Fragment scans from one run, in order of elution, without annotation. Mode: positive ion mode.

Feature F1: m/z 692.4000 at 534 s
89.061/1
121.065/2
133.087/1
147.081/1
149.097/1
165.092/1
209.117/1
233.191/6
234.195/1
277.218/3
278.222/1
355.265/1
363.183/1
407.206/1
451.233/1
493.317/1
495.260/1
537.344/2
581.367/1
582.370/1
607.380/1
625.395/3
626.403/1
651.419/1
660.421/2
660.919/1
661.426/1
669.424/5
670.429/2
689.920/2
690.422/1
692.399/100

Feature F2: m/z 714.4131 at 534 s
121.065/1
133.088/1
147.079/1
149.095/1
159.114/1
165.089/1
184.076/1
191.110/1
233.194/5
234.195/1
277.216/3
278.221/1
321.254/1
339.269/1
363.179/1
407.208/1
414.302/3
415.308/1
451.232/1
505.282/1
537.345/1
581.372/1
607.395/1
625.399/2
626.390/1
651.404/1
664.625/1
669.424/5
670.421/1
682.422/2
682.935/2
683.442/1
695.438/1
711.932/1
712.435/2
714.414/100

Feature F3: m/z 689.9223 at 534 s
89.060/11
121.065/30
133.088/24
147.081/26
149.096/10
165.092/29
233.191/95
234.195/21
259.206/8
271.155/13
277.217/74
278.223/22
355.263/14
407.205/27
451.233/18
493.318/15
495.257/12
537.342/13
581.370/27
582.374/12
607.389/14
625.399/61
626.398/29
651.414/12
660.418/20
660.919/28
661.427/11
669.425/100
670.428/41
671.427/9
689.919/32

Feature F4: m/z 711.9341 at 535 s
89.060/13
90.066/13
121.065/25
133.085/26
147.081/27
165.092/35
177.114/11
233.190/100
234.200/13
247.204/11
275.238/12
277.218/52
278.220/13
287.147/13
339.273/24
363.181/11
407.206/38
414.304/50
451.234/24
493.321/11
495.264/18
581.375/24
607.387/15
625.392/32
626.404/17
647.376/11
669.425/67
670.385/60
670.885/25
671.377/13
682.432/31
682.939/15
695.436/15
709.506/16
711.934/34

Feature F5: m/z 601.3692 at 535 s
95.090/1
121.065/1
133.086/1
165.093/1
199.093/1
209.114/1
233.192/4
234.192/1
277.217/2
289.174/1
311.184/1
355.717/1
363.182/1
407.211/1
451.230/1
545.304/1
553.263/1
598.458/1
599.471/2
601.369/100

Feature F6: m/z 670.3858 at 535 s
121.066/2
133.087/1
147.081/1
149.096/1
165.093/1
233.192/6
234.193/1
277.218/4
278.221/1
363.183/1
407.208/1
449.286/1
451.233/1
493.319/1
537.344/2
538.345/1
563.360/1
581.371/2
582.372/1
607.386/1
625.395/4
626.401/1
638.403/1
638.908/1
651.414/1
667.407/1
667.909/1
668.409/1
670.387/100

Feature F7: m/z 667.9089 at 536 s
89.061/12
121.065/29
133.085/19
147.080/16
149.096/17
165.093/13
233.191/100
234.194/14
271.153/9
277.217/70
278.222/16
282.292/9
321.246/7
407.206/12
408.212/9
449.294/11
451.232/15
493.320/15
524.509/17
537.344/36
538.348/9
563.357/8
581.373/37
582.375/8
607.389/18
625.399/61
626.399/25
627.404/7
638.404/33
638.908/25
639.416/8
651.413/13
667.908/18

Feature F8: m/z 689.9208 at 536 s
89.059/14
121.065/31
133.087/30
135.083/10
147.081/16
149.093/21
165.089/10
177.112/12
209.121/10
214.116/8
233.192/100
234.192/14
259.205/9
277.220/50
278.220/15
355.266/28
363.182/12
407.206/17
451.242/11
496.264/9
519.323/9
537.340/14
563.367/10
581.371/25
625.397/23
626.400/17
648.372/22
648.876/9
651.423/11
656.355/9
660.417/19
660.921/19
661.418/9
669.424/53
670.430/23
689.924/16

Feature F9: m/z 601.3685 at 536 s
121.066/2
133.086/8
233.192/7
277.221/7
311.188/2
346.207/2
495.269/2
545.302/2
598.454/3
599.426/4
599.465/5
601.369/100

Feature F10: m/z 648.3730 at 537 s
89.059/1
121.065/2
133.087/1
147.081/1
165.092/1
233.191/5
234.195/1
266.287/1
271.156/1
277.218/3
278.220/1
284.296/1
407.208/1
449.291/1
451.236/1
493.318/2
494.322/1
537.343/1
538.346/1
563.359/1
581.370/3
582.372/1
607.387/1
616.391/2
616.892/1
625.397/5
626.402/2
634.654/1
645.397/1
645.895/1
648.372/100

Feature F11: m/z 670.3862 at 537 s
121.065/1
135.082/1
147.082/1
165.094/1
199.099/1
209.122/1
233.191/5
234.193/1
277.219/2
278.223/1
363.180/1
407.208/1
449.294/1
451.232/1
493.317/1
519.329/1
537.344/2
581.371/2
582.376/1
599.436/1
607.386/1
608.393/1
625.396/5
626.400/1
638.409/1
638.905/1
652.415/1
667.908/1
668.403/1
670.387/100

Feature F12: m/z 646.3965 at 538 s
121.065/42
133.086/18
147.081/25
149.097/13
155.068/9
165.092/26
199.094/9
209.119/9
233.191/100
234.193/14
259.205/9
271.155/10
277.218/66
278.220/18
407.207/25
449.296/10
451.231/15
475.305/11
493.319/26
495.265/9
537.346/36
538.345/16
563.367/12
581.373/54
582.377/21
607.385/15
616.390/24
616.893/19
625.397/90
626.401/24

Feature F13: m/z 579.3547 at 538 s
133.088/3
145.107/2
147.077/2
165.089/3
233.194/4
278.215/2
280.234/2
407.205/3
559.474/3
577.411/2
579.356/100

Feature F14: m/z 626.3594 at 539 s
89.061/1
121.066/2
147.080/1
165.091/1
233.191/4
234.195/1
271.155/1
277.217/3
363.180/1
407.210/1
449.294/1
451.237/1
475.307/1
493.317/2
494.318/1
537.345/3
538.349/1
541.016/1
563.358/1
581.371/4
582.374/1
594.378/1
594.879/1
607.382/1
622.032/1
623.037/11
623.383/1
623.880/1
624.038/3
624.385/1
626.360/100

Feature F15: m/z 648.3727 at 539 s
121.065/2
133.085/1
147.081/2
149.098/1
165.092/1
177.125/1
233.190/6
234.196/2
266.286/1
277.219/4
284.297/2
308.307/1
357.281/1
363.181/1
368.394/1
407.203/1
449.293/1
451.227/1
493.318/1
519.333/1
537.344/2
581.367/3
582.369/1
607.386/1
616.390/1
616.895/1
625.400/5
626.399/2
634.658/4
635.661/1
645.895/1
646.402/1
648.373/100

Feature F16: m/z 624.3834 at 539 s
233.192/3
277.218/1
331.954/1
393.974/2
413.980/1
415.976/1
455.992/2
475.996/2
477.992/4
493.319/1
537.346/2
540.010/11
541.012/1
558.020/4
581.371/3
622.033/100

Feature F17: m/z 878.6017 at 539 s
254.212/2
255.215/1
298.238/1
536.501/1
857.621/1
858.620/1
874.577/1
875.571/1
878.604/100

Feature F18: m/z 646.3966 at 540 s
89.061/20
121.065/30
133.087/13
135.080/10
147.080/10
149.097/13
177.130/14
191.107/11
233.191/100
234.197/10
266.288/15
277.216/70
278.222/10
284.297/12
357.278/13
363.179/19
407.204/12
449.290/12
451.237/14
487.249/13
493.318/34
494.318/10
519.335/12
537.341/11
538.351/12
563.355/12
581.369/53
607.377/16
616.395/14
616.890/11
625.399/72
626.397/24
627.403/10

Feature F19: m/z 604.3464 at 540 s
121.065/2
135.081/1
147.082/1
149.097/1
165.091/1
228.150/1
233.190/4
234.197/1
277.217/2
287.148/1
363.180/1
405.266/1
407.207/1
449.291/2
450.296/1
475.311/1
493.317/3
494.318/1
519.331/1
537.344/3
538.344/1
563.366/1
572.363/1
572.867/1
581.372/5
582.375/1
583.375/1
601.372/1
601.871/1
604.346/100

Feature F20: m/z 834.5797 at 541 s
254.214/1
255.217/1
776.541/1
834.577/100

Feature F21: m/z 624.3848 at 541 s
331.955/1
351.964/1
393.973/2
413.982/1
415.974/1
455.992/2
475.996/2
477.992/4
540.010/12
541.012/1
558.021/3
622.034/100

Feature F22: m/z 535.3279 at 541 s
184.891/8
282.282/23
495.254/7
495.303/94
496.305/28
535.330/100

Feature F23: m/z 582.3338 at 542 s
121.064/2
135.080/1
147.082/1
165.089/1
233.191/3
234.197/1
277.219/1
278.223/1
299.142/1
363.179/1
407.208/1
431.276/1
449.291/2
450.295/1
451.230/1
493.317/3
494.324/1
519.331/1
520.335/1
537.347/4
538.351/2
550.855/1
563.360/1
579.355/1
580.357/1
582.332/100

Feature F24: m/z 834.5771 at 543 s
204.090/1
254.213/1
255.216/1
298.237/1
299.247/1
361.240/1
776.545/2
777.552/1
813.597/1
831.550/1
834.576/100

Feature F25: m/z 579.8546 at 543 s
121.067/23
133.087/8
135.119/7
147.083/10
149.097/19
164.922/15
165.092/17
166.092/9
209.116/7
228.155/12
233.191/56
277.218/38
287.152/12
315.180/10
363.182/10
407.210/10
431.283/11
447.268/8
449.290/56
475.308/14
493.320/53
519.335/22
526.269/9
537.344/100
538.347/20
550.356/13
550.848/9
563.362/13

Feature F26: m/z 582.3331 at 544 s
97.101/1
121.066/1
135.117/1
147.081/2
159.116/1
161.096/1
164.921/1
165.090/1
199.095/1
228.144/1
233.192/4
234.196/1
239.087/1
271.157/1
299.140/3
387.250/1
403.246/1
431.278/1
447.272/1
449.292/3
469.246/1
475.305/1
493.316/4
494.325/1
513.270/1
519.329/1
537.344/5
538.353/2
539.356/1
563.365/2
579.362/1
582.333/100

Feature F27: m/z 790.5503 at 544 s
254.211/1
255.217/1
770.570/1
790.550/100

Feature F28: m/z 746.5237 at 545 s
254.213/1
493.319/1
746.524/100

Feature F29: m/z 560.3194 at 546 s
121.107/2
133.086/2
221.144/2
233.188/6
277.218/3
431.286/3
447.267/2
449.291/10
470.265/2
493.314/11
537.343/11
538.360/4
557.462/4
558.469/3
560.319/100

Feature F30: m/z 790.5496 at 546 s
142.939/1
148.007/2
254.214/2
255.215/1
486.268/1
488.234/1
787.530/1
788.713/3
790.550/100

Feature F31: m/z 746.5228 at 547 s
254.215/1
255.214/1
746.524/100

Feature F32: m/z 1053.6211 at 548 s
277.216/2
345.120/5
443.095/3
1049.683/2
1050.667/4
1053.623/100

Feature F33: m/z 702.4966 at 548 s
184.075/2
449.293/1
702.497/100

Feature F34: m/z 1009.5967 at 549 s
233.189/1
277.219/1
493.318/1
1005.640/1
1006.653/1
1009.597/100

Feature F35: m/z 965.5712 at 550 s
233.191/1
277.221/1
321.243/1
405.265/1
449.292/1
493.319/1
537.344/1
581.376/1
877.513/1
901.606/1
902.609/1
961.602/3
962.599/2
963.606/2
965.570/100

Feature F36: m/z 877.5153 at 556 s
233.193/3
234.199/2
277.220/3
405.262/4
449.294/4
450.292/3
494.323/2
578.265/2
790.466/2
813.551/2
877.516/100

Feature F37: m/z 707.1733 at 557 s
149.042/3
184.074/39
185.078/4
223.066/6
224.066/3
225.064/3
268.001/3
281.060/3
285.016/4
287.017/4
299.063/5
337.253/4
341.018/3
343.016/4
353.254/3
355.070/12
355.263/4
356.069/7
357.064/10
358.077/2
360.032/4
361.027/4
373.102/3
412.289/7
427.318/5
428.286/3
429.090/4
430.095/3
431.092/5
705.507/3
707.173/100

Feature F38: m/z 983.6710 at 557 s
981.660/2
983.669/100

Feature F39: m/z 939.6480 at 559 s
162.079/1
227.201/4
228.204/2
277.219/1
935.695/1
936.697/1
937.692/1
939.646/100

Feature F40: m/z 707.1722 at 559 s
132.986/4
151.044/6
161.135/4
184.075/41
184.889/4
185.077/6
215.180/4
223.063/4
225.067/4
226.045/5
266.998/3
287.007/4
299.057/4
300.068/5
301.073/5
309.263/4
321.267/5
337.252/5
339.270/7
341.025/4
355.068/9
355.257/6
356.073/8
357.068/9
371.108/4
373.096/6
374.102/5
414.308/12
428.280/7
430.295/6
431.084/4
432.086/4
705.431/4
705.496/10
707.170/100

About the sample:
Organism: Homo sapiens
Mass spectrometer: maXis
Preparation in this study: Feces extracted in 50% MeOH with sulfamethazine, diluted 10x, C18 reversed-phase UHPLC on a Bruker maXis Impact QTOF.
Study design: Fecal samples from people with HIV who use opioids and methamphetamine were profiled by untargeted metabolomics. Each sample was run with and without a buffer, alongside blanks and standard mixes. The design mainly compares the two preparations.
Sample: method: C18 RP-UHPLC, Bruker maXis Impact; material: feces; extract: 50% methanol; treatment: with buffer; clinical group: HIV infection with opioid and methamphetamine addiction
Project: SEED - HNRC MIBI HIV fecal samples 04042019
